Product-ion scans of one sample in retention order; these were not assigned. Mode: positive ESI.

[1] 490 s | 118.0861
| m/e | Rel. Int. |
| ----- | ----- |
| 108.0285 | 28 |
| 114.9524 | 17 |
| 118.0861 | 100 |

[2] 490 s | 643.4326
| m/e | Rel. Int. |
| ----- | ----- |
| 80.9508 | 24 |
| 107.9748 | 25 |
| 115.0760 | 22 |
| 115.1101 | 22 |
| 137.0025 | 21 |
| 181.0575 | 22 |
| 188.1008 | 27 |
| 195.1507 | 22 |
| 201.1332 | 23 |
| 268.2288 | 21 |
| 312.7606 | 22 |
| 404.9076 | 20 |
| 413.7477 | 20 |
| 446.7093 | 20 |
| 492.6891 | 20 |
| 515.3505 | 22 |
| 573.9280 | 24 |
| 643.4347 | 100 |

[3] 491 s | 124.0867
| m/e | Rel. Int. |
| ----- | ----- |
| 123.0924 | 12 |
| 123.9675 | 7 |
| 124.0358 | 14 |
| 124.0862 | 100 |

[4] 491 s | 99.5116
| m/e | Rel. Int. |
| ----- | ----- |
| 80.9383 | 61 |
| 97.0105 | 100 |
| 97.0653 | 38 |

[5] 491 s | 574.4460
| m/e | Rel. Int. |
| ----- | ----- |
| 119.9526 | 9 |
| 135.1128 | 9 |
| 184.1321 | 8 |
| 240.1550 | 8 |
| 247.9439 | 9 |
| 258.1679 | 44 |
| 259.1711 | 12 |
| 348.3260 | 12 |
| 381.2899 | 8 |
| 402.3344 | 20 |
| 403.3351 | 9 |
| 414.9538 | 9 |
| 465.3643 | 9 |
| 540.5117 | 9 |
| 540.9971 | 13 |
| 543.3823 | 12 |
| 572.0441 | 10 |
| 574.4464 | 100 |

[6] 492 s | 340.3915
| m/e | Rel. Int. |
| ----- | ----- |
| 94.0649 | 9 |
| 111.1124 | 6 |
| 159.1151 | 12 |
| 165.0880 | 9 |
| 193.0570 | 10 |
| 203.0238 | 9 |
| 221.0006 | 12 |
| 226.2773 | 7 |
| 252.0015 | 10 |
| 259.2447 | 5 |
| 266.2563 | 7 |
| 292.8284 | 11 |
| 297.1474 | 9 |
| 301.1392 | 14 |
| 301.2047 | 8 |
| 314.9725 | 10 |
| 338.1101 | 12 |
| 340.3933 | 100 |

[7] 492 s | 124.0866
| m/e | Rel. Int. |
| ----- | ----- |
| 110.1360 | 9 |
| 124.0877 | 100 |

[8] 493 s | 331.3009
| m/e | Rel. Int. |
| ----- | ----- |
| 101.0399 | 73 |
| 107.9666 | 49 |
| 111.1333 | 69 |
| 131.0856 | 53 |
| 140.0630 | 55 |
| 150.0600 | 48 |
| 151.1602 | 100 |
| 158.9671 | 52 |
| 162.9088 | 53 |
| 200.8599 | 59 |
| 209.8787 | 60 |
| 241.8869 | 95 |
| 261.2265 | 52 |
| 274.8953 | 69 |
| 305.8734 | 52 |
| 312.1178 | 50 |
| 313.2884 | 61 |
| 329.2284 | 52 |

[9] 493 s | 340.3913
| m/e | Rel. Int. |
| ----- | ----- |
| 123.1126 | 14 |
| 170.0492 | 15 |
| 170.9681 | 19 |
| 178.8336 | 17 |
| 192.8969 | 18 |
| 201.8303 | 13 |
| 204.1272 | 12 |
| 214.1423 | 13 |
| 227.1992 | 17 |
| 239.0846 | 14 |
| 240.2325 | 15 |
| 260.8122 | 18 |
| 265.2517 | 16 |
| 296.0176 | 19 |
| 301.2185 | 11 |
| 302.0782 | 11 |
| 319.0144 | 14 |
| 340.3938 | 100 |

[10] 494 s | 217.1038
| m/e | Rel. Int. |
| ----- | ----- |
| 80.9561 | 43 |
| 90.9749 | 31 |
| 134.0703 | 35 |
| 135.0642 | 35 |
| 151.9432 | 42 |
| 153.0479 | 43 |
| 158.0809 | 24 |
| 174.0515 | 48 |
| 174.9515 | 36 |
| 185.1136 | 27 |
| 192.1272 | 38 |
| 194.9619 | 14 |
| 217.1043 | 100 |

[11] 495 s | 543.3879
| m/e | Rel. Int. |
| ----- | ----- |
| 99.0811 | 14 |
| 157.1027 | 22 |
| 167.9840 | 16 |
| 175.1363 | 18 |
| 253.1449 | 16 |
| 267.1488 | 23 |
| 268.1147 | 20 |
| 274.2032 | 18 |
| 284.8147 | 13 |
| 311.2576 | 14 |
| 384.3271 | 23 |
| 402.3314 | 19 |
| 463.3804 | 14 |
| 485.2599 | 15 |
| 498.0069 | 16 |
| 501.2061 | 14 |
| 525.9186 | 17 |
| 543.3854 | 100 |

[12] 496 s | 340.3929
| m/e | Rel. Int. |
| ----- | ----- |
| 111.1164 | 15 |
| 113.1351 | 14 |
| 132.0043 | 10 |
| 228.8951 | 15 |
| 254.0946 | 8 |
| 258.9148 | 10 |
| 259.0332 | 6 |
| 259.1836 | 12 |
| 267.9975 | 2 |
| 283.1096 | 16 |
| 283.1698 | 15 |
| 312.1315 | 14 |
| 340.3941 | 100 |

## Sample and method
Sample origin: Homo sapiens
Acquired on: maXis
This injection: treatment: personal products before study; clinical group: healthy; method: C18 positive ESI, maXis Q-TOF; time: week 0; material: skin swab, Face
Title: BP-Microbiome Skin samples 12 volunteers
